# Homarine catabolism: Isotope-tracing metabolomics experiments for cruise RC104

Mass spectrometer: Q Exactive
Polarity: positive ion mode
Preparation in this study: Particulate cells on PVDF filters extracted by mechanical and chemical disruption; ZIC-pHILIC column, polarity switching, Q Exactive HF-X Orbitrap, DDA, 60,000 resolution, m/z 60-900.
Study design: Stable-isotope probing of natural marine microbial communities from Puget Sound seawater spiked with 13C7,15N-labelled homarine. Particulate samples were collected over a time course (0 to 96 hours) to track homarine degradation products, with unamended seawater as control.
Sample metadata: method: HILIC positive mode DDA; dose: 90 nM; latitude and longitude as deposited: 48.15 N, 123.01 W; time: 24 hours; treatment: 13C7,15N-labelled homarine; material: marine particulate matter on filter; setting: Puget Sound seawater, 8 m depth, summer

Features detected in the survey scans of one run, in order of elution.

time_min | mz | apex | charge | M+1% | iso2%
23.06 | 378.9047 | 7.4e3 | - | - | -
23.08 | 165.0702 | 2.7e4 | - | - | -
23.08 | 231.9828 | 1.4e4 | - | - | -
23.08 | 425.8577 | 1.1e4 | - | - | -
23.11 | 362.9271 | 1.5e4 | - | - | -
23.11 | 255.9533 | 1.4e4 | - | - | -
23.11 | 325.9602 | 7.8e3 | - | - | -
23.11 | 314.8866 | 7.1e3 | - | - | -
23.13 | 247.9830 | 2.7e4 | - | - | -
23.13 | 300.9653 | 2.3e4 | - | - | -
23.13 | 204.9009 | 2.0e4 | - | - | -
23.13 | 240.9981 | 1.9e4 | - | - | -
23.13 | 182.0774 | 1.6e4 | - | - | -
23.13 | 240.9186 | 1.3e4 | - | - | -
23.13 | 422.8942 | 8.2e3 | - | - | -
23.16 | 102.0342 | 7.4e4 | - | - | -
23.16 | 211.9519 | 3.7e4 | - | - | -
23.16 | 175.9810 | 3.2e4 | - | - | -
23.16 | 239.9640 | 3.1e4 | - | - | -
23.16 | 247.9603 | 2.3e4 | - | - | -
23.16 | 328.9776 | 1.9e4 | - | - | -
23.16 | 215.1454 | 1.1e4 | - | - | -
23.16 | 111.5410 | 9.1e3 | - | - | -
23.16 | 178.0140 | 7.6e3 | - | - | -
23.18 | 236.0740 | 2.1e4 | - | - | -
23.18 | 263.9102 | 1.8e4 | - | - | -
23.18 | 290.9753 | 8.8e3 | - | - | -
23.18 | 124.0375 | 8.1e3 | - | - | -
23.18 | 193.9917 | 7.6e3 | - | - | -
23.20 | 198.9619 | 2.1e4 | - | - | -
23.20 | 173.9924 | 2.1e4 | - | - | -
23.20 | 245.9274 | 1.6e4 | - | - | -
23.20 | 198.0093 | 1.5e4 | - | - | -
23.20 | 403.8499 | 1.2e4 | - | - | -
23.20 | 327.9435 | 1.0e4 | - | - | -
23.20 | 196.9668 | 1.0e4 | - | - | -
23.20 | 315.9207 | 9.5e3 | - | - | -
23.20 | 199.0414 | 8.4e3 | - | - | -
23.20 | 345.9155 | 7.9e3 | - | - | -
23.20 | 321.9393 | 7.2e3 | - | - | -
